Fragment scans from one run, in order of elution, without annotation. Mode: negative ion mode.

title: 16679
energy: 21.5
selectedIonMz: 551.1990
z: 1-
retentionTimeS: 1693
# peak_mz	I(rel)
68.9943	97
112.9843	999

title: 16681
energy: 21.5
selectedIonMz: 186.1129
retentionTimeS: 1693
# peak_mz	I(rel)
54.9278	17
57.9741	17
63.9997	15
70.9063	90
70.9104	34
106.0027	18
115.9192	30
125.0959	533
127.8880	21
133.8756	17
139.8885	40
141.9038	32
142.1223	20
142.8974	90
158.8920	163
186.1127	999

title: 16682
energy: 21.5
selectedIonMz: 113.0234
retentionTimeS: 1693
# peak_mz	I(rel)
59.0488	21
68.9943	999

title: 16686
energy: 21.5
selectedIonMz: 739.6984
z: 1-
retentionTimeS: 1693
# peak_mz	I(rel)
52.9991	5
70.8907	26
366.6909	5
695.7067	49
739.6976	999

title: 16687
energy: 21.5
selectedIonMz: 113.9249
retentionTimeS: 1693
# peak_mz	I(rel)
57.0331	42
59.0488	54
68.9943	999
69.9976	911
97.9298	43
113.9249	360

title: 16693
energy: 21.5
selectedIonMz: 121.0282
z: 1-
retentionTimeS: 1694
# peak_mz	I(rel)
75.1033	18
94.0280	26
121.0282	999

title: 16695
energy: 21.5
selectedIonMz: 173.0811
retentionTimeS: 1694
# peak_mz	I(rel)
59.0123	46
78.9530	42
99.9243	39
111.0802	603
112.9845	71
115.9192	39
116.9272	45
127.1120	43
129.0542	48
129.0907	71
129.8781	131
173.0811	999

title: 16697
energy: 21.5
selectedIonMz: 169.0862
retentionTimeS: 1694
# peak_mz	I(rel)
71.0488	72
97.0644	78
125.0598	74
125.0959	999
134.8635	48
169.0860	470

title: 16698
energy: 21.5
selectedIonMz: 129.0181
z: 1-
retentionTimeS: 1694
# peak_mz	I(rel)
61.9869	560
85.0279	999
89.0884	299
90.0464	365
93.9993	365
99.9245	532
101.0230	858
129.0179	853

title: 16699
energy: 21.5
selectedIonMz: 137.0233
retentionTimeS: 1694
# peak_mz	I(rel)
68.0192	93
93.0332	999
108.0202	247
117.8999	98
137.0234	949

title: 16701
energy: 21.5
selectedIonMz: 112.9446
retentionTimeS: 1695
# peak_mz	I(rel)
59.0487	23
68.9943	999

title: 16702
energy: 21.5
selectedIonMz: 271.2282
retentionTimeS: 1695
# peak_mz	I(rel)
59.0123	46
68.9943	48
112.1468	24
112.9843	914
224.8803	33
225.2226	25
238.8680	34
252.9694	26
252.9956	25
271.2278	999

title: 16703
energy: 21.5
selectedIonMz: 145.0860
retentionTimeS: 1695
# peak_mz	I(rel)
83.0487	180
99.0800	87
99.9242	72
100.9322	419
101.0594	165
101.9325	46
115.9194	999
116.9194	81
116.9269	41
145.0856	115

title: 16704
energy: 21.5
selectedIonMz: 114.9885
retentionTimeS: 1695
# peak_mz	I(rel)
68.9942	999
69.9974	79
71.0123	71
97.9300	159
98.8607	54
99.9244	861
114.9891	77

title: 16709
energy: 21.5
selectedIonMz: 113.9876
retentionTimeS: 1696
# peak_mz	I(rel)
57.0331	33
59.0487	62
68.9943	999
69.9976	819
97.9299	46
113.9876	164

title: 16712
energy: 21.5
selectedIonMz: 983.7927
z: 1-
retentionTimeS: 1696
# peak_mz	I(rel)
89.9309	904
92.9709	763
95.9706	730
97.1331	962
100.0745	835
328.7499	974
565.2714	876
597.2900	911
877.5765	999

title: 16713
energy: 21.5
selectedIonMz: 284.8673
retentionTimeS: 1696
# peak_mz	I(rel)
112.9843	76
158.8895	97
175.1012	20
196.2448	23
212.1366	21
252.8771	999
284.8679	38

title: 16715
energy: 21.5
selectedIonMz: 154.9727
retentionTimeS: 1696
# peak_mz	I(rel)
58.9900	97
60.9856	251
68.9942	189
101.0367	24
111.0437	31
111.0803	24
112.9842	999
154.9723	31

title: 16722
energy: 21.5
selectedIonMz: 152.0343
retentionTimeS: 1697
# peak_mz	I(rel)
78.9578	50
91.9302	37
101.8516	29
108.0443	44
109.0277	41
120.8955	62
122.0361	46
152.0342	999

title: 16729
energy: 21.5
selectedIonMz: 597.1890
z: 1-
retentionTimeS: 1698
# peak_mz	I(rel)
75.1011	31
100.9323	121
112.9841	145
115.9193	380
154.8535	32
158.9745	999
303.9581	36
328.9796	31
435.3021	37

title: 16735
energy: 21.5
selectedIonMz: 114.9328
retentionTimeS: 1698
# peak_mz	I(rel)
68.9943	598
70.0430	64
70.0470	264
70.9405	31
71.0123	59
97.9299	120
99.9244	451
114.9328	999

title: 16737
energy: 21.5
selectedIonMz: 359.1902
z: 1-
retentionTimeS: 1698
# peak_mz	I(rel)
112.9840	999
137.8843	296
233.1657	843
359.1859	421

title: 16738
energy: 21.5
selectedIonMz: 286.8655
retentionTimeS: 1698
# peak_mz	I(rel)
112.9841	272
160.8878	102
254.8753	999

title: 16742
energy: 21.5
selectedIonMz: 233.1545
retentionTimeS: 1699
# peak_mz	I(rel)
100.9246	15
112.9839	20
138.9989	48
139.0072	9
144.9507	10
158.8842	11
158.9297	14
159.0644	21
176.9411	9
188.9416	55
189.9411	11
200.8642	17
200.9374	26
201.8629	15
201.9406	45
215.1532	11
233.1531	999

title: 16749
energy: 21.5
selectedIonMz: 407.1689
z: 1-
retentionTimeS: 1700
# peak_mz	I(rel)
68.9941	59
109.1006	33
112.9842	999
232.7725	37
366.9884	50

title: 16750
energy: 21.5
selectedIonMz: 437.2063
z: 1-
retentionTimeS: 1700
# peak_mz	I(rel)
68.9941	76
70.9481	131
82.9823	28
112.9842	999
201.8673	24
208.9834	24
344.9205	30
359.4309	22
395.9734	25

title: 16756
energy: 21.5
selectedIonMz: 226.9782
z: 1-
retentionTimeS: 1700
# peak_mz	I(rel)
68.9943	73
112.9842	999

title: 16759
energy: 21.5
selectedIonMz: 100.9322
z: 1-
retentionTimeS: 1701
# peak_mz	I(rel)
57.0329	20
100.9322	999

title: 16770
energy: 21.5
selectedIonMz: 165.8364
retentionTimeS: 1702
# peak_mz	I(rel)
73.0232	30
122.0236	43
122.0315	35
122.0607	34
165.8365	999

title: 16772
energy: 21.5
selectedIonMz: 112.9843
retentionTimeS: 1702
# peak_mz	I(rel)
59.0487	21
68.9943	999
70.0529	21
112.9843	102

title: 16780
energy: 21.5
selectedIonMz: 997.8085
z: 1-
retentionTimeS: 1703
# peak_mz	I(rel)
107.0705	673
132.8632	771
328.7715	908
471.7744	999
772.5640	818

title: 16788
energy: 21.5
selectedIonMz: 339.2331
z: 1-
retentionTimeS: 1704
# peak_mz	I(rel)
163.1115	33
339.2330	999

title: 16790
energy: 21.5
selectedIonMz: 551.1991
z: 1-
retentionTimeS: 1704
# peak_mz	I(rel)
68.9943	118
112.9843	999

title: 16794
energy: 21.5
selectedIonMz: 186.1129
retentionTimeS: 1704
# peak_mz	I(rel)
57.9742	35
125.0959	588
127.0384	19
127.8877	38
139.8879	27
141.9040	36
142.0942	27
142.8968	132
158.8920	192
186.1128	999

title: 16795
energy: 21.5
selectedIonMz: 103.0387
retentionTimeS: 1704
# peak_mz	I(rel)
57.0331	999
59.0487	190
100.0973	57
100.9246	71
103.0386	176

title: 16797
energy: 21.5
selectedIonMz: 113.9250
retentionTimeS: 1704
# peak_mz	I(rel)
57.0331	41
59.0486	59
68.9943	999
69.9976	833
97.9301	42
113.9249	312

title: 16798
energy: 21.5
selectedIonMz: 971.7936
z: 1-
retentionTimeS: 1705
# peak_mz	I(rel)
68.9512	664
70.9806	836
160.0592	774
223.0951	867
745.0813	999
966.8268	756

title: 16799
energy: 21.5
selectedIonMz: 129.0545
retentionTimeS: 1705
# peak_mz	I(rel)
61.9869	502
63.0523	314
85.0278	999
101.0227	497
114.0830	312
129.0546	912

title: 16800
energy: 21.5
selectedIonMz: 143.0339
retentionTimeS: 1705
# peak_mz	I(rel)
100.0752	298
106.0551	278
113.9248	999
135.8720	291
143.0336	434

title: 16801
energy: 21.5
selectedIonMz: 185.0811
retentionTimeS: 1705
# peak_mz	I(rel)
71.0639	249
123.0804	77
125.0958	219
138.8891	132
140.8987	691
141.0908	586
156.8939	999
185.0812	556

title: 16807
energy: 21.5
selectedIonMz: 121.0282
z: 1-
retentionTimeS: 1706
# peak_mz	I(rel)
70.4026	65
70.4070	80
70.8849	19
74.7763	20
84.4270	17
94.0283	44
99.7695	19
121.0282	999

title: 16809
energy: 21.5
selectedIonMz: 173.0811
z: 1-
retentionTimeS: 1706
# peak_mz	I(rel)
57.9507	26
59.0123	74
99.9243	61
111.0802	658
112.9844	59
115.9187	42
127.1114	70
128.8802	47
129.0549	32
129.0907	49
129.8780	153
153.8913	28
155.0702	39
173.0811	999

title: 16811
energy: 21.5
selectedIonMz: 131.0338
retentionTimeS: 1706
# peak_mz	I(rel)
85.0645	392
87.0438	999
99.9245	266
113.9248	700
131.0338	489

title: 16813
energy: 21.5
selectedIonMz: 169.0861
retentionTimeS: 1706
# peak_mz	I(rel)
53.0272	34
70.0453	218
70.0497	155
71.0488	81
97.0643	79
123.0803	55
125.0594	102
125.0959	999
134.8642	50
141.0912	45
167.0749	43
169.0862	438

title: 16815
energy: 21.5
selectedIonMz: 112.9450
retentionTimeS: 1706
# peak_mz	I(rel)
68.9943	999

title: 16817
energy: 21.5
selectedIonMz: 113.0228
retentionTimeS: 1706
# peak_mz	I(rel)
59.0488	22
68.9943	999

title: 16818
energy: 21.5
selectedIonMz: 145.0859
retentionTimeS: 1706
# peak_mz	I(rel)
83.0487	138
99.0800	88
99.9242	67
100.9322	392
101.0593	172
101.9324	38
115.9194	999
116.9195	105
116.9270	46
145.0859	126

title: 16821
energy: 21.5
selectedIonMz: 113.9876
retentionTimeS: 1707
# peak_mz	I(rel)
57.0329	34
59.0487	47
68.9943	999
69.9976	748
97.9300	38
113.9876	206

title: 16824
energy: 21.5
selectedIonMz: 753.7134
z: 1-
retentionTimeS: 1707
# peak_mz	I(rel)
83.7428	10
83.7484	58
709.7253	40
753.7131	999

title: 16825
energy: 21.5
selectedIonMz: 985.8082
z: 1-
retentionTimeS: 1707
# peak_mz	I(rel)
71.0977	627
71.1019	999
76.9058	332
144.0938	285
241.0650	288
276.1016	298
294.2748	305

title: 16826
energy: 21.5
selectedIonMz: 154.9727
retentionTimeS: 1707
# peak_mz	I(rel)
58.9900	100
60.9856	221
68.9943	161
111.0804	28
112.9843	999
154.9725	20

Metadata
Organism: Solanum lycopersicum
Mass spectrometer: Thermo Q Exactive Plus Orbitrap
Material: roots
Treatment: hypoxia (48 h waterlogging)
Extract: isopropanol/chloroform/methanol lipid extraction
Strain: Moneymaker
Method: C30 reversed phase, negative mode
Sample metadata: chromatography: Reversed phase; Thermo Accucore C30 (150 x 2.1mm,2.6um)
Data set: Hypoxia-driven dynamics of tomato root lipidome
